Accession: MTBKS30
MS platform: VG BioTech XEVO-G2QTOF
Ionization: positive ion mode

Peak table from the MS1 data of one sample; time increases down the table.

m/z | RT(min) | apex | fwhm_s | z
227.103 | 2.36 | 1.2e3 | 3 | -
355.151 | 2.36 | 9.8e2 | 3 | -
214.086 | 2.36 | 6.0e2 | 3 | -
556.219 | 2.36 | 9.4e2 | 1 | -
279.108 | 2.36 | 1.2e3 | 2 | -
483.181 | 2.36 | 6.7e2 | 1 | -
130.967 | 2.36 | 6.3e2 | 3 | -
158.119 | 2.36 | 5.9e2 | 1 | -
606.239 | 2.37 | 8.6e2 | 2 | -
279.606 | 2.37 | 5.7e2 | 1 | -
305.075 | 2.37 | 5.2e2 | 3 | -
427.165 | 2.37 | 7.0e2 | 1 | -
321.146 | 2.37 | 6.8e2 | 2 | -
182.081 | 2.37 | 5.1e2 | 2 | -
382.185 | 2.37 | 5.5e2 | 3 | -
158.117 | 2.38 | 8.7e2 | 2 | 1
359.094 | 2.38 | 6.6e2 | 1 | -
355.105 | 2.38 | 4.8e2 | 2 | -
221.094 | 2.38 | 1.1e3 | 1 | -
385.115 | 2.38 | 1.1e3 | 2 | 1
261.089 | 2.38 | 6.5e2 | 0 | -
619.240 | 2.38 | 5.5e2 | 1 | 1
158.961 | 2.38 | 1.4e3 | 6 | -
139.039 | 2.39 | 1.0e3 | 2 | -
322.213 | 2.40 | 8.3e2 | 2 | 1
171.067 | 2.40 | 1.2e3 | 1 | -
221.126 | 2.41 | 1.5e3 | 2 | 1
171.064 | 2.41 | 1.1e3 | 1 | -
289.085 | 2.41 | 5.9e2 | 1 | -
89.107 | 2.41 | 5.0e2 | 3 | -
556.210 | 2.41 | 4.8e2 | 1 | -
232.097 | 2.42 | 8.5e2 | 1 | -
202.108 | 2.42 | 6.1e2 | 3 | -
126.073 | 2.42 | 6.1e2 | 1 | -
115.086 | 2.42 | 7.2e2 | 2 | 1
267.134 | 2.42 | 7.2e2 | 2 | -
221.119 | 2.43 | 6.6e2 | 4 | -
605.286 | 2.43 | 5.9e2 | 2 | -
265.119 | 2.44 | 9.4e2 | 3 | -
221.130 | 2.44 | 9.1e2 | 2 | -
254.156 | 2.44 | 4.8e2 | 1 | -
254.146 | 2.44 | 7.1e2 | 1 | -
355.099 | 2.45 | 9.6e2 | 1 | -
251.091 | 2.45 | 6.0e2 | 1 | -
203.138 | 2.46 | 5.4e2 | 1 | -
355.146 | 2.46 | 6.3e2 | 1 | -
322.212 | 2.46 | 5.6e2 | 1 | 1
155.033 | 2.46 | 5.4e2 | 2 | -
267.133 | 2.46 | 4.9e2 | 1 | -
517.150 | 2.46 | 7.7e2 | 1 | -
577.296 | 2.46 | 7.3e2 | 1 | 1
110.020 | 2.46 | 6.2e2 | 0 | -
373.114 | 2.46 | 4.9e2 | 2 | -
337.094 | 2.47 | 8.2e2 | 1 | -
606.241 | 2.47 | 1.3e3 | 2 | -
220.111 | 2.47 | 5.4e2 | 1 | -
181.049 | 2.48 | 6.8e2 | 3 | -
193.070 | 2.48 | 9.0e2 | 3 | -
327.107 | 2.48 | 8.1e2 | 2 | -
606.250 | 2.48 | 6.8e2 | 1 | -
139.040 | 2.48 | 6.3e2 | 3 | -
356.107 | 2.48 | 5.2e2 | 1 | -
181.046 | 2.48 | 5.1e2 | 1 | -
175.060 | 2.48 | 5.1e2 | 1 | -
371.099 | 2.49 | 6.5e2 | 2 | -
337.090 | 2.49 | 1.1e3 | 1 | -
135.044 | 2.49 | 5.0e2 | 2 | -
327.113 | 2.49 | 7.1e2 | 1 | -
337.084 | 2.49 | 6.0e2 | 1 | -
353.087 | 2.49 | 5.1e2 | 2 | -
147.045 | 2.49 | 5.6e2 | 2 | -
337.094 | 2.50 | 8.0e2 | 2 | -
211.097 | 2.50 | 4.8e2 | 2 | -
151.040 | 2.50 | 4.7e2 | 2 | -
517.135 | 2.50 | 5.4e2 | 2 | 1
643.147 | 2.51 | 5.6e2 | 1 | -
709.201 | 2.51 | 5.5e2 | 2 | -
250.130 | 2.51 | 5.3e2 | 1 | -
179.037 | 2.51 | 4.6e2 | 1 | -
207.045 | 2.52 | 7.4e2 | 1 | -
130.966 | 2.52 | 6.9e2 | 5 | -
249.123 | 2.53 | 7.1e2 | 2 | -
235.059 | 2.53 | 6.5e2 | 1 | -
110.019 | 2.54 | 6.0e2 | 1 | -
709.186 | 2.54 | 6.4e2 | 1 | -
209.153 | 2.55 | 6.1e2 | 3 | -
141.958 | 2.55 | 4.9e2 | 2 | -
199.060 | 2.55 | 5.1e2 | 0 | -
155.069 | 2.55 | 5.0e2 | 2 | -
444.182 | 2.56 | 5.2e2 | 3 | -
335.113 | 2.56 | 1.3e3 | 1 | 1
158.961 | 2.57 | 1.5e3 | 13 | -
213.075 | 2.57 | 9.2e2 | 3 | -
128.950 | 2.57 | 4.8e2 | 2 | -
105.070 | 2.57 | 5.8e2 | 1 | -
135.101 | 2.58 | 9.0e2 | 3 | -
709.204 | 2.59 | 1.0e3 | 1 | -
207.046 | 2.60 | 4.7e2 | 2 | -
252.142 | 2.60 | 9.7e2 | 3 | -
207.101 | 2.60 | 8.8e2 | 3 | -
605.238 | 2.60 | 8.6e2 | 3 | -
179.033 | 2.60 | 5.5e2 | 3 | -
852.310 | 2.60 | 5.6e2 | 3 | -
499.133 | 2.61 | 6.4e2 | 1 | -
443.227 | 2.63 | 4.9e2 | 3 | -
692.194 | 2.63 | 7.0e2 | 2 | 1
385.118 | 2.63 | 6.1e2 | 2 | -
711.192 | 2.63 | 4.6e2 | 1 | -
273.059 | 2.64 | 6.4e2 | 3 | -
224.131 | 2.64 | 5.5e2 | 2 | -
252.145 | 2.64 | 6.0e2 | 1 | -
454.169 | 2.64 | 8.4e2 | 3 | 1
692.181 | 2.65 | 6.5e2 | 1 | -
404.222 | 2.65 | 6.3e2 | 1 | -
711.192 | 2.65 | 8.9e2 | 1 | -
224.129 | 2.65 | 7.0e2 | 1 | -
323.055 | 2.65 | 5.0e2 | 1 | -
518.137 | 2.65 | 1.0e3 | 2 | -
803.146 | 2.65 | 7.4e2 | 2 | -
747.154 | 2.65 | 4.7e2 | 1 | 1
708.187 | 2.66 | 9.9e2 | 3 | -
142.086 | 2.66 | 8.6e2 | 3 | -
706.172 | 2.66 | 4.9e2 | 1 | -
735.655 | 2.66 | 6.7e2 | 1 | 2
341.066 | 2.66 | 1.4e3 | 3 | -
804.142 | 2.66 | 5.7e2 | 3 | -
224.134 | 2.66 | 6.0e2 | 3 | -
518.148 | 2.66 | 5.8e2 | 2 | -
110.019 | 2.66 | 5.5e2 | 5 | -
1417.412 | 2.67 | 8.6e2 | 1 | -
705.184 | 2.67 | 1.1e3 | 1 | 1
1415.387 | 2.67 | 7.7e2 | 1 | 1
1415.367 | 2.67 | 6.1e2 | 2 | 1
726.219 | 2.67 | 4.8e2 | 1 | -
165.089 | 2.67 | 5.1e2 | 1 | -
1417.387 | 2.67 | 9.1e2 | 1 | -
499.113 | 2.67 | 7.9e2 | 1 | -
619.259 | 2.68 | 6.5e2 | 1 | 1
971.325 | 2.68 | 9.3e2 | 1 | -
973.318 | 2.68 | 4.8e2 | 1 | -
736.167 | 2.68 | 5.4e2 | 1 | -
495.237 | 2.68 | 4.7e2 | 2 | -
205.121 | 2.68 | 1.0e3 | 3 | -
178.062 | 2.68 | 9.6e2 | 1 | -
183.065 | 2.69 | 6.2e2 | 3 | -
972.338 | 2.69 | 4.7e2 | 2 | -
803.135 | 2.69 | 7.7e2 | 2 | -
619.252 | 2.69 | 6.6e2 | 2 | -
974.347 | 2.69 | 5.1e2 | 1 | -
711.202 | 2.69 | 1.2e3 | 1 | -
181.049 | 2.69 | 6.2e2 | 2 | -
706.181 | 2.69 | 5.5e2 | 2 | -
973.353 | 2.70 | 7.1e2 | 1 | -
684.231 | 2.70 | 1.1e3 | 3 | -
708.179 | 2.70 | 6.3e2 | 1 | -
356.114 | 2.70 | 6.0e2 | 1 | -
449.196 | 2.70 | 1.1e3 | 2 | -
516.127 | 2.71 | 8.8e2 | 3 | -
747.152 | 2.71 | 5.3e2 | 0 | -
356.098 | 2.71 | 5.9e2 | 1 | -
808.120 | 2.71 | 6.1e2 | 1 | -
685.238 | 2.71 | 4.8e2 | 2 | -
706.158 | 2.71 | 4.6e2 | 1 | -
341.064 | 2.71 | 5.6e2 | 2 | -
236.149 | 2.71 | 5.0e2 | 3 | -
1014.439 | 2.72 | 5.5e2 | 0 | -
178.057 | 2.72 | 4.8e2 | 1 | -
763.100 | 2.72 | 4.7e2 | 1 | -
169.049 | 2.73 | 9.7e2 | 2 | -
726.216 | 2.73 | 6.2e2 | 1 | -
1471.305 | 2.73 | 4.9e2 | 1 | -
402.576 | 2.73 | 9.2e2 | 1 | -
449.197 | 2.73 | 6.8e2 | 2 | -
762.093 | 2.73 | 6.8e2 | 1 | -
705.151 | 2.73 | 7.0e2 | 1 | -
346.137 | 2.73 | 5.7e2 | 2 | -
809.118 | 2.74 | 7.0e2 | 3 | 1
619.252 | 2.74 | 1.1e3 | 2 | -
321.142 | 2.74 | 7.5e2 | 2 | -
295.060 | 2.74 | 7.0e2 | 1 | -
158.117 | 2.74 | 5.0e2 | 4 | -
321.146 | 2.74 | 6.9e2 | 2 | -
207.137 | 2.74 | 5.0e2 | 1 | -
288.118 | 2.74 | 4.6e2 | 3 | -
499.121 | 2.74 | 9.9e2 | 2 | -
735.655 | 2.74 | 9.4e2 | 3 | -
763.106 | 2.74 | 6.3e2 | 1 | -
339.154 | 2.74 | 7.7e2 | 3 | -
298.199 | 2.74 | 7.0e2 | 1 | -
243.169 | 2.74 | 5.2e2 | 2 | -
718.112 | 2.74 | 4.7e2 | 1 | 1
1090.756 | 2.75 | 6.9e2 | 2 | -
748.153 | 2.75 | 5.0e2 | 2 | 1
736.155 | 2.75 | 1.5e3 | 3 | 2
803.135 | 2.75 | 1.2e3 | 3 | 1
132.043 | 2.75 | 7.9e2 | 3 | -
487.120 | 2.75 | 6.1e2 | 2 | -
157.049 | 2.75 | 5.4e2 | 3 | -
803.149 | 2.75 | 1.0e3 | 4 | 1
289.113 | 2.75 | 1.2e3 | 3 | 1
